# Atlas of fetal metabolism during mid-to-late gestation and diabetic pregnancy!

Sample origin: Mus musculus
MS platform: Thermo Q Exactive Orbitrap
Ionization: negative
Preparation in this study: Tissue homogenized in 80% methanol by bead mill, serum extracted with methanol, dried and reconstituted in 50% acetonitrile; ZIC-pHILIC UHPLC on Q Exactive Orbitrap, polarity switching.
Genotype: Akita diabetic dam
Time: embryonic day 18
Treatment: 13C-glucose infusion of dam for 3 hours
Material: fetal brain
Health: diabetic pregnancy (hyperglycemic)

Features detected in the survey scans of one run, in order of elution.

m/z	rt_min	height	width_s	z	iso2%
327.984	16.07	1.0e4	21	-	-
183.029	16.13	9.3e4	59	-	-
262.907	16.13	5.8e4	62	-	-
185.026	16.13	3.2e4	24	-	-
320.890	16.13	2.3e4	52	-	-
520.808	16.13	2.0e4	66	-	-
94.982	16.13	1.2e4	24	-	-
304.860	16.13	1.1e4	94	-	-
182.895	16.18	6.9e4	17	-	-
224.915	16.18	5.1e4	79	-	-
206.936	16.18	2.3e4	203	-	-
260.923	16.18	2.2e4	41	-	-
323.873	16.18	1.8e4	45	-	-
227.915	16.18	1.8e4	48	-	-
410.823	16.18	1.5e4	45	-	-
181.958	16.18	1.4e4	203	-	-
156.951	16.18	1.2e4	157	-	-
206.910	16.18	1.2e4	41	-	-
151.039	16.18	1.0e4	209	-	-
312.010	16.24	5.6e4	62	-	-
234.944	16.24	4.2e4	59	-	-
377.982	16.24	3.9e4	55	-	-
306.896	16.24	3.7e4	69	-	-
182.982	16.24	3.1e4	62	-	-
426.854	16.24	2.9e4	45	-	-
342.872	16.24	2.7e4	45	-	-
146.965	16.24	2.6e4	38	-	-
300.893	16.24	1.8e4	27	-	-
286.922	16.24	1.8e4	45	-	-
247.911	16.24	1.8e4	45	-	-
247.930	16.24	1.6e4	48	-	-
200.956	16.30	1.1e5	76	-	-
328.878	16.30	9.2e4	52	-	-
312.901	16.30	5.9e4	48	-	-
288.886	16.30	4.7e4	52	-	-
300.916	16.30	3.8e4	45	-	-
264.908	16.30	3.8e4	48	-	-
448.836	16.30	3.7e4	17	-	-
368.867	16.30	3.4e4	14	-	-
105.934	16.30	2.8e4	279	-	-
482.824	16.30	2.6e4	38	-	-
378.872	16.30	2.5e4	24	-	-
454.838	16.30	1.6e4	41	-	-
548.794	16.30	1.2e4	28	-	-
266.928	16.36	1.1e5	31	-	-
394.849	16.36	6.1e4	31	-	-
250.920	16.36	5.0e4	24	-	-
434.841	16.36	4.5e4	24	-	-
182.946	16.36	4.2e4	34	-	-
352.893	16.36	4.2e4	28	-	-
370.871	16.36	4.1e4	17	-	-
418.865	16.36	3.9e4	24	-	-
388.864	16.36	3.4e4	17	-	-
421.849	16.36	3.4e4	14	-	-
318.887	16.36	3.2e4	14	-	-
239.928	16.36	3.0e4	21	-	-
335.882	16.36	3.0e4	17	-	-
330.880	16.36	2.8e4	24	-	-
432.857	16.36	2.6e4	34	-	-
436.843	16.36	2.6e4	24	-	-
338.884	16.36	2.5e4	14	-	-
238.912	16.36	2.3e4	24	-	-
417.974	16.36	2.0e4	41	-	-
483.945	16.36	1.5e4	17	-	-
291.894	16.41	9.2e4	20	-	-
344.876	16.41	9.1e4	17	-	-
364.872	16.41	8.9e4	21	-	-
372.892	16.41	8.3e4	20	-	-
336.888	16.41	7.6e4	21	-	-
332.900	16.41	7.4e4	24	-	-
311.890	16.41	7.3e4	20	-	-
409.866	16.41	6.5e4	21	-	-
417.853	16.41	6.4e4	17	-	-
303.901	16.41	6.4e4	20	-	-
397.858	16.41	6.2e4	24	-	-
438.864	16.41	6.1e4	24	1	-
450.840	16.41	5.5e4	24	-	-
389.869	16.41	5.2e4	21	-	-
470.835	16.41	4.3e4	21	-	-
371.869	16.41	4.0e4	17	-	-
306.921	16.41	3.8e4	28	-	-
478.856	16.41	3.7e4	24	-	-
500.811	16.41	3.3e4	17	-	-
424.852	16.41	3.0e4	14	-	-
320.902	16.41	2.9e4	21	-	-
292.908	16.41	2.7e4	55	-	-
283.906	16.41	2.5e4	24	-	-
258.908	16.41	2.4e4	21	-	-
540.818	16.41	2.2e4	14	-	-
374.871	16.41	2.1e4	24	-	-
363.881	16.41	1.7e4	14	-	-
304.900	16.41	1.6e4	28	-	-
378.885	16.47	7.3e4	28	-	-
356.884	16.47	7.0e4	21	-	-
373.884	16.47	6.7e4	21	-	-
495.833	16.47	5.9e4	21	-	-
462.848	16.47	5.2e4	17	-	-
523.817	16.47	5.0e4	17	-	-
452.851	16.47	5.0e4	21	-	-
515.829	16.47	4.7e4	17	-	-
503.822	16.47	4.5e4	24	-	-
419.865	16.47	4.5e4	21	-	-
399.869	16.47	4.3e4	14	-	-
384.875	16.47	4.3e4	21	-	-
556.804	16.47	4.2e4	24	-	-
101.979	16.47	3.9e4	41	-	-
184.951	16.47	3.1e4	28	-	-
651.778	16.47	2.8e4	17	-	-
313.901	16.47	2.7e4	21	-	-
295.404	16.47	2.7e4	17	-	-
379.873	16.47	2.5e4	14	-	-
629.781	16.47	2.2e4	14	-	-
566.802	16.47	2.2e4	21	-	-
427.853	16.47	1.9e4	24	-	-
331.893	16.47	1.8e4	14	-	-
210.079	16.47	1.6e4	14	-	-
579.808	16.53	2.0e5	17	1	-
930.687	16.53	2.0e5	17	-	-
546.823	16.53	1.9e5	21	-	-
685.771	16.53	1.5e5	17	-	-
484.849	16.53	1.3e5	24	-	-
654.785	16.53	1.1e5	17	-	-
314.899	16.53	8.5e4	21	-	-
526.826	16.53	7.6e4	17	-	-
908.704	16.53	7.6e4	17	-	-
348.386	16.53	6.6e4	21	-	-
366.884	16.53	6.3e4	28	-	-
100.994	16.53	6.0e4	17	-	-
601.802	16.53	5.7e4	17	-	-
505.833	16.53	5.3e4	21	-	-
538.819	16.53	5.3e4	17	-	-
548.814	16.53	4.7e4	17	-	-
696.773	16.53	4.5e4	14	-	-
333.897	16.53	4.1e4	24	-	-
590.813	16.53	3.8e4	17	-	-
356.903	16.53	3.8e4	31	-	-
644.783	16.53	3.7e4	17	-	-
643.794	16.53	3.6e4	14	-	-
485.837	16.53	3.5e4	17	-	-
558.815	16.53	3.5e4	14	-	-
386.879	16.53	3.2e4	21	-	-
346.887	16.53	3.0e4	21	-	-
343.895	16.53	2.7e4	24	-	-
560.314	16.53	2.6e4	14	-	-
122.961	16.53	2.0e4	17	-	-
632.789	16.58	1.5e5	17	-	-
738.754	16.58	1.1e5	17	-	-
791.737	16.58	9.1e4	14	-	-
771.741	16.58	8.0e4	17	1	-
277.924	16.58	8.0e4	34	-	-
368.382	16.58	7.9e4	21	2	-
707.765	16.58	7.4e4	17	-	-
401.368	16.58	7.2e4	21	-	-
453.849	16.58	7.2e4	17	-	-
268.924	16.58	6.4e4	34	-	-
101.012	16.58	6.1e4	24	-	-
802.738	16.58	5.4e4	14	-	-
666.278	16.58	4.0e4	14	-	-
852.709	16.58	4.0e4	14	-	-
799.726	16.58	3.7e4	17	-	-
749.758	16.58	3.6e4	14	-	-
832.708	16.58	3.5e4	14	-	-
704.761	16.58	3.5e4	17	-	-
877.704	16.58	3.4e4	14	-	-
758.749	16.58	3.3e4	14	-	-
652.789	16.58	3.2e4	21	-	-
513.820	16.58	2.8e4	24	-	-
719.260	16.58	2.6e4	14	-	-
115.000	16.58	2.3e4	58	-	-
99.005	16.58	1.7e4	34	-	-
250.144	16.58	1.6e4	440	-	-
100.974	16.64	1.3e5	17	-	-
620.781	16.64	1.3e5	17	-	-
182.935	16.64	1.2e5	76	-	-
673.763	16.64	1.1e5	14	1	-
726.745	16.64	1.1e5	14	-	-
182.955	16.64	1.0e5	215	-	-
134.984	16.64	9.7e4	79	-	-
693.759	16.64	8.9e4	17	-	-
100.957	16.64	8.5e4	35	-	-
640.777	16.64	7.9e4	17	-	-
100.988	16.64	7.6e4	28	-	-
567.799	16.64	7.4e4	21	-	-
587.795	16.64	7.0e4	17	-	-
746.743	16.64	6.3e4	17	-	-
662.772	16.64	5.9e4	21	-	-
609.787	16.64	4.5e4	24	-	-
122.930	16.64	4.3e4	21	-	-
124.000	16.64	4.1e4	28	-	-
821.715	16.64	4.0e4	17	-	-
143.031	16.64	3.8e4	28	-	-
122.982	16.64	3.2e4	20	-	-
246.941	16.64	3.1e4	28	-	-
100.977	16.64	2.7e4	27	-	-
140.958	16.64	2.1e4	14	-	-
456.833	16.70	2.0e5	17	-	-
145.982	16.70	1.7e5	24	-	-
522.804	16.70	1.7e5	17	-	-
840.696	16.70	1.6e5	17	-	-
96.987	16.70	1.2e5	24	-	-
182.988	16.70	1.2e5	31	-	-
734.732	16.70	1.1e5	14	-	-
562.796	16.70	9.5e4	17	-	-
946.660	16.70	9.3e4	14	-	-
100.000	16.70	9.0e4	28	-	-
500.823	16.70	8.1e4	17	-	-
461.836	16.70	5.3e4	14	-	-
237.931	16.70	4.6e4	28	-	-
160.963	16.70	4.4e4	69	-	-
178.974	16.70	3.8e4	93	-	-
409.355	16.70	3.6e4	17	-	-
670.757	16.70	3.5e4	21	-	-
147.961	16.70	3.1e4	17	-	-
302.890	16.70	2.7e4	14	-	-
81.990	16.70	2.7e4	24	-	-
84.989	16.70	2.6e4	21	-	-
617.775	16.70	2.4e4	24	-	-
458.828	16.70	2.4e4	31	-	-
188.965	16.70	2.2e4	31	-	-
363.859	16.76	1.5e5	14	-	-
100.973	16.76	1.3e5	31	-	-
644.742	16.76	1.3e5	14	-	-
100.995	16.76	9.8e4	21	-	-
101.011	16.76	9.4e4	21	-	-
100.998	16.76	4.4e4	17	-	-
123.002	16.76	4.4e4	20	-	-
100.970	16.76	4.1e4	28	-	-
394.858	16.76	3.7e4	14	-	-
312.874	16.76	3.6e4	14	-	-
372.877	16.76	3.3e4	14	-	-
100.958	16.76	3.0e4	20	-	-
99.042	16.76	2.2e4	38	-	-
288.895	16.82	1.7e5	17	-	-
472.807	16.82	1.3e5	14	-	-
538.778	16.82	1.3e5	14	-	-
178.933	16.82	7.4e4	24	-	-
183.027	16.82	7.1e4	62	-	-
187.933	16.82	5.8e4	20	-	-
328.887	16.82	3.8e4	14	-	-
116.971	16.87	1.0e5	17	-	-
222.923	16.87	9.2e4	38	-	-
570.725	16.87	8.9e4	14	-	-
426.806	16.87	7.4e4	14	-	-
328.848	16.87	6.8e4	17	-	-
388.850	16.87	5.5e4	14	-	-
504.754	16.87	5.1e4	10	-	-
450.786	16.87	4.7e4	14	-	-
72.961	16.87	3.6e4	10	-	-
266.913	16.87	3.4e4	17	-	-
156.907	16.87	3.1e4	45	-	-
269.879	16.87	2.5e4	31	-	-
464.762	16.93	2.0e5	17	-	-
404.824	16.93	1.1e5	20	-	-
161.956	16.93	1.0e5	31	-	-
564.718	16.93	8.9e4	14	-	-
244.931	16.93	7.0e4	31	-	-
586.700	16.93	5.6e4	14	-	-
158.949	16.93	4.6e4	34	-	-
82.973	16.93	3.8e4	34	-	-
520.727	16.93	3.7e4	48	-	-
686.655	16.93	3.4e4	48	-	-
306.867	16.93	3.4e4	20	-	-
444.778	16.93	3.4e4	45	-	-
566.716	16.93	3.2e4	35	-	-
360.835	16.93	2.7e4	48	-	-
180.951	16.93	2.2e4	14	-	-
724.611	16.93	2.0e4	48	-	-
94.969	16.93	1.9e4	114	-	-
398.791	16.99	1.6e5	51	-	-
480.736	16.99	1.5e5	55	-	-
182.937	16.99	1.2e5	28	-	-
116.962	16.99	1.2e5	41	-	-
442.781	16.99	1.1e5	48	-	-
344.822	16.99	8.8e4	45	-	-
382.843	16.99	7.6e4	31	-	-
542.736	16.99	5.1e4	48	-	-
504.780	16.99	5.1e4	17	-	-
400.789	16.99	4.9e4	59	-	-
602.673	16.99	4.8e4	48	-	-
702.630	16.99	4.1e4	41	-	-
203.907	16.99	3.8e4	28	-	-
138.959	16.99	3.8e4	21	-	-
500.745	16.99	3.1e4	31	-	-
536.701	16.99	2.8e4	41	-	-
138.896	16.99	2.4e4	31	-	-
622.708	16.99	2.1e4	48	-	-
740.585	16.99	2.1e4	41	-	-
406.822	16.99	2.1e4	38	-	-
604.736	16.99	1.9e4	44	-	-
116.953	17.04	1.5e5	17	-	-
458.755	17.04	1.5e5	51	-	-
238.897	17.04	1.0e5	31	-	-
115.974	17.04	1.0e5	31	-	-
580.692	17.04	8.0e4	55	-	-
116.942	17.04	7.4e4	17	-	-
160.972	17.04	7.1e4	28	-	-
116.975	17.04	7.1e4	21	-	-
240.856	17.04	6.3e4	24	-	-
160.941	17.04	6.3e4	35	-	-
482.734	17.04	5.8e4	62	-	-
285.853	17.04	5.5e4	28	-	-
116.964	17.04	5.2e4	38	-	-
460.753	17.04	5.1e4	55	-	-
160.954	17.04	4.5e4	24	-	-
618.648	17.04	4.4e4	48	-	-
198.936	17.04	4.3e4	21	-	-
184.989	17.04	3.9e4	35	-	-
284.885	17.04	3.8e4	31	-	-
642.692	17.04	3.5e4	48	-	-
376.809	17.04	3.1e4	41	-	-
508.731	17.04	2.9e4	31	-	-
280.849	17.04	2.9e4	21	-	-
220.850	17.04	2.8e4	28	-	-
160.977	17.04	2.7e4	14	-	-
734.577	17.04	2.2e4	41	-	-
74.972	17.04	2.2e4	34	-	-
551.722	17.04	2.2e4	24	-	-
878.496	17.04	2.1e4	31	-	-
742.648	17.04	1.9e4	45	-	-
398.816	17.10	2.0e5	21	-	-
218.913	17.10	1.6e5	24	-	-
414.764	17.10	1.5e5	55	-	-
496.710	17.10	1.5e5	51	-	-
294.825	17.10	1.4e5	24	-	-
141.972	17.10	1.4e5	28	-	-
177.930	17.10	1.3e5	24	-	-
360.796	17.10	1.2e5	52	-	-
172.916	17.10	1.2e5	87	-	-
242.894	17.10	1.1e5	24	-	-
97.982	17.10	1.1e5	31	-	-
474.728	17.10	1.1e5	24	-	-
376.770	17.10	1.1e5	21	-	-
520.754	17.10	9.7e4	55	-	-
558.710	17.10	9.3e4	48	1	38
256.869	17.10	8.4e4	24	-	-
134.969	17.10	8.3e4	31	-	-
512.683	17.10	8.1e4	28	-	-
596.666	17.10	8.0e4	44	-	-
360.861	17.10	6.9e4	21	-	-
156.938	17.10	6.8e4	83	-	-
422.796	17.10	6.6e4	48	-	-
159.005	17.10	6.3e4	31	-	-
574.684	17.10	6.2e4	17	-	-
430.738	17.10	5.8e4	52	-	-
680.648	17.10	5.4e4	41	-	-
400.814	17.10	5.3e4	24	-	-
636.684	17.10	5.2e4	28	-	-
538.726	17.10	5.1e4	24	-	-
98.947	17.10	5.0e4	27	-	-
620.710	17.10	4.9e4	51	-	-
202.917	17.10	4.8e4	69	-	-
174.923	17.10	4.7e4	24	-	-
100.963	17.10	4.6e4	31	-	-
696.621	17.10	4.4e4	31	-	-
598.664	17.10	4.2e4	38	-	-
634.621	17.10	4.2e4	45	-	-
301.827	17.10	4.1e4	21	-	-
612.639	17.10	4.1e4	17	-	-
176.937	17.10	3.9e4	27	-	-
660.664	17.10	3.6e4	31	-	-
266.010	17.10	3.5e4	90	-	-
514.681	17.10	3.5e4	48	-	-
196.925	17.10	3.4e4	24	-	-
97.963	17.10	3.3e4	28	-	-
582.691	17.10	3.3e4	48	-	-
184.951	17.10	3.2e4	45	-	-
340.812	17.10	3.1e4	21	-	-
130.974	17.10	3.1e4	35	-	-
119.000	17.10	3.0e4	24	-	-
611.690	17.10	3.0e4	31	-	-
498.772	17.10	2.8e4	24	-	-
392.783	17.10	2.6e4	24	-	-
114.979	17.10	2.6e4	31	-	-
609.687	17.10	2.5e4	21	-	-
569.700	17.10	2.5e4	34	-	-
115.015	17.10	2.4e4	31	-	-
636.619	17.10	2.4e4	42	-	-
141.953	17.10	2.2e4	35	-	-
840.539	17.10	2.1e4	45	-	-
118.942	17.10	2.1e4	17	-	-
627.665	17.10	2.1e4	17	-	-
276.895	17.10	2.0e4	69	-	-
712.595	17.10	2.0e4	14	-	-
720.666	17.10	1.9e4	41	-	-
598.729	17.10	1.8e4	45	-	-
544.734	17.10	1.8e4	41	-	-
600.700	17.10	1.7e4	34	-	-
116.991	17.16	1.8e5	28	-	-
536.728	17.16	1.1e5	52	-	-
160.969	17.16	8.3e4	14	-	-
72.975	17.16	8.2e4	17	-	-
194.948	17.16	8.1e4	38	-	-
232.904	17.16	6.7e4	65	-	-
658.666	17.16	5.9e4	44	-	-
72.985	17.16	5.9e4	31	-	-
498.708	17.16	5.7e4	51	-	-
161.002	17.16	5.5e4	31	-	-
476.726	17.16	5.3e4	24	-	-
198.934	17.16	5.0e4	24	-	-
150.958	17.16	4.4e4	73	-	-
